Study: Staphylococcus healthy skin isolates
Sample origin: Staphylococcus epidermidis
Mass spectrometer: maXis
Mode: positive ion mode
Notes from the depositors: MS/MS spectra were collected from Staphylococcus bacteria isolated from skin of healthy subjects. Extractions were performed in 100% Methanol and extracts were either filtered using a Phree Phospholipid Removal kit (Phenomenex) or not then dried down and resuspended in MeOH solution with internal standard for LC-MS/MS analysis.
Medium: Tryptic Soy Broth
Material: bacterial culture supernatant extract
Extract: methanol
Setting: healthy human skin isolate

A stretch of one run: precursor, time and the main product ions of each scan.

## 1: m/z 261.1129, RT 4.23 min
ProductMz;Rel. Int.
243.170;100
216.106;71
235.118;54
243.110;52
179.146;47
219.111;47
112.088;46
233.262;21
238.080;21
258.848;20

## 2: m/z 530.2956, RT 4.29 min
ProductMz;Rel. Int.
229.154;100
264.158;53
230.158;38
155.087;33
265.160;31
201.123;29
299.142;29
165.056;25
233.104;24
166.091;23
284.137;23
407.287;22
231.105;21
143.073;20

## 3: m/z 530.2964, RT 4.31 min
ProductMz;Rel. Int.
530.298;100
229.156;92
399.191;30
240.137;27
214.116;22
252.106;20
127.066;19
144.981;19
252.139;19
299.149;17
420.156;17
301.215;16
393.022;16
247.112;15

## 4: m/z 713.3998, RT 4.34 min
ProductMz;Rel. Int.
229.156;100
230.156;19
713.395;18
247.118;16
275.108;13
372.169;12
245.110;10
211.141;9
711.366;8
439.296;8
191.055;8
427.248;7
344.187;7
711.407;7

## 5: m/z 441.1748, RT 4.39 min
ProductMz;Rel. Int.
266.129;100
294.130;80
296.104;54
185.069;49
439.292;42
213.067;31
116.072;30
324.106;26
167.056;24
133.038;23
286.202;20
159.066;19
168.062;19
393.070;19

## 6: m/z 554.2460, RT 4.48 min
ProductMz;Rel. Int.
292.105;100
264.113;43
293.101;41
326.209;41
230.109;30
265.112;30
230.087;23
295.165;20
497.282;19
308.159;14
552.277;14
228.137;13
86.097;12
207.078;12

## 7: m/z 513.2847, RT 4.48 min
ProductMz;Rel. Int.
245.112;100
298.108;21
171.149;13
173.131;13
342.159;13
229.149;12
283.141;12
120.072;11
206.083;11
280.148;11
225.121;11
415.214;11
195.108;10
405.700;10

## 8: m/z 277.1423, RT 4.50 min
ProductMz;Rel. Int.
130.046;100
167.060;79
93.073;67
213.071;64
189.107;58
233.107;55
156.074;53
204.086;48
195.127;46
198.949;43
237.170;43
257.947;41
217.132;39
234.143;39

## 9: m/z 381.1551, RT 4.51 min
ProductMz;Rel. Int.
381.156;100
105.036;20
171.116;8
231.120;5
232.117;5
337.171;5
268.169;4
112.095;4
244.168;4
106.051;3
118.088;3
247.092;3
254.934;3
283.165;3

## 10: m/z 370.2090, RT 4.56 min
ProductMz;Rel. Int.
229.153;100
301.132;99
273.132;72
274.132;51
183.152;34
206.061;31
302.130;31
178.068;27
291.946;23
315.154;22
148.077;21
175.129;19
183.088;18
117.072;18

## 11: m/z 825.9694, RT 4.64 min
ProductMz;Rel. Int.
825.967;100
283.096;30
385.119;25
560.266;23
823.008;21
661.207;20
505.191;18
506.071;18
527.034;18
246.899;17
301.991;17
345.186;17
344.165;16
357.911;16

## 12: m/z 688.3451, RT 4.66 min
ProductMz;Rel. Int.
335.149;100
326.201;89
574.286;42
229.156;40
268.079;39
363.149;36
688.349;35
460.197;34
183.149;34
211.141;33
250.043;25
212.146;24
573.194;23
573.278;23

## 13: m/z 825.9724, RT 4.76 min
ProductMz;Rel. Int.
825.968;100
707.415;17
282.115;16
372.202;15
247.890;14
692.364;14
243.896;12
244.135;12
266.864;11
391.950;11
166.020;11
498.106;11
712.315;11
195.898;11

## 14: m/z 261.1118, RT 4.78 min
ProductMz;Rel. Int.
110.073;100
242.194;98
172.951;93
211.146;85
213.146;70
242.863;67
241.273;62
179.207;30

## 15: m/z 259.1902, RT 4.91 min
ProductMz;Rel. Int.
155.092;100
212.029;88
235.042;74
213.197;72
240.263;63
188.159;61
178.166;57
201.155;57
219.106;57
241.176;57
222.894;54
253.057;53
226.174;47
171.172;45

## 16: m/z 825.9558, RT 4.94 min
ProductMz;Rel. Int.
693.937;100
511.913;98
485.140;94
411.664;92
469.915;91
519.286;86
376.130;81
203.103;70
335.146;70
287.090;69
403.084;67
583.945;66
321.865;61
338.085;61

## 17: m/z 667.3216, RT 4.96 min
ProductMz;Rel. Int.
292.107;100
264.113;28
293.106;15
360.200;13
195.056;10
263.141;9
266.111;8
235.132;7
293.081;7
552.288;6
326.204;6
263.066;6
550.263;6
217.122;6

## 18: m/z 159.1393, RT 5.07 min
ProductMz;Rel. Int.
159.140;100
111.068;17
103.077;14
89.064;7
104.034;5

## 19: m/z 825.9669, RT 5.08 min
ProductMz;Rel. Int.
582.917;100
357.916;99
376.224;93
439.082;91
457.967;88
373.977;87
245.838;78
525.961;75
457.878;71
580.077;70
183.116;68
469.820;68
255.983;67
247.125;66

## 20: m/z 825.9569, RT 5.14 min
ProductMz;Rel. Int.
825.953;100
245.900;36
451.920;29
470.902;23
471.942;21
426.197;20
560.059;17
411.223;17
230.122;17
561.890;16
600.218;16
248.915;16
563.866;15
247.933;15

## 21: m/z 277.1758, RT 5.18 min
ProductMz;Rel. Int.
277.179;100
197.129;7
237.011;7
231.125;6
191.059;2
201.045;2

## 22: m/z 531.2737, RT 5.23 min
ProductMz;Rel. Int.
119.086;100
263.126;35
531.280;34
264.124;23
133.063;23
411.177;17
233.081;15
199.160;13
509.987;13
101.023;12
107.086;12
120.086;11
173.089;10
157.076;10

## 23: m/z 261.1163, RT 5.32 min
ProductMz;Rel. Int.
184.826;100
182.123;76
177.136;65
136.167;29

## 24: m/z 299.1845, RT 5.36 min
ProductMz;Rel. Int.
299.184;100
257.240;29
279.223;17
157.125;14
243.200;14
204.113;14
171.129;13
277.259;12
280.253;11
261.226;11
257.055;10
253.024;9
133.101;5
166.125;5

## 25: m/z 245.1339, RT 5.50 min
ProductMz;Rel. Int.
145.097;100
187.140;61
227.108;59
221.021;56
227.137;51
181.100;40
124.088;39
185.119;39
227.209;39
203.221;21
215.984;21

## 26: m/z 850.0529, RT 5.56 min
ProductMz;Rel. Int.
808.004;100
809.001;38
850.061;30
807.929;23
675.974;19
319.921;17
317.935;15
828.851;12
236.960;12
344.183;11
765.476;10
219.107;10
229.152;10
371.099;10

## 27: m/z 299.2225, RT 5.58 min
ProductMz;Rel. Int.
299.222;100
202.968;27
263.199;26
257.224;23
239.167;19
99.987;17
121.104;17
297.230;16
258.249;15
217.189;15
297.266;15
238.190;15
257.264;14
269.259;14

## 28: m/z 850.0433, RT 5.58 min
ProductMz;Rel. Int.
808.003;100
850.045;40
319.930;20
808.996;16
675.986;16
462.837;15
254.967;14
428.222;13
543.950;13
846.893;12
299.910;11
499.366;11
564.966;11
653.921;10

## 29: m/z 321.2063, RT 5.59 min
ProductMz;Rel. Int.
321.203;100
215.200;17
276.077;17
164.917;16
299.879;14
304.889;12
319.161;10
283.171;10

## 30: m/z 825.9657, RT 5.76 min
ProductMz;Rel. Int.
825.969;100
649.029;33
245.936;29
303.023;27
245.890;25
228.895;25
581.932;24
467.929;24
529.938;23
474.854;22
609.366;21
822.957;20
632.046;20
336.830;19
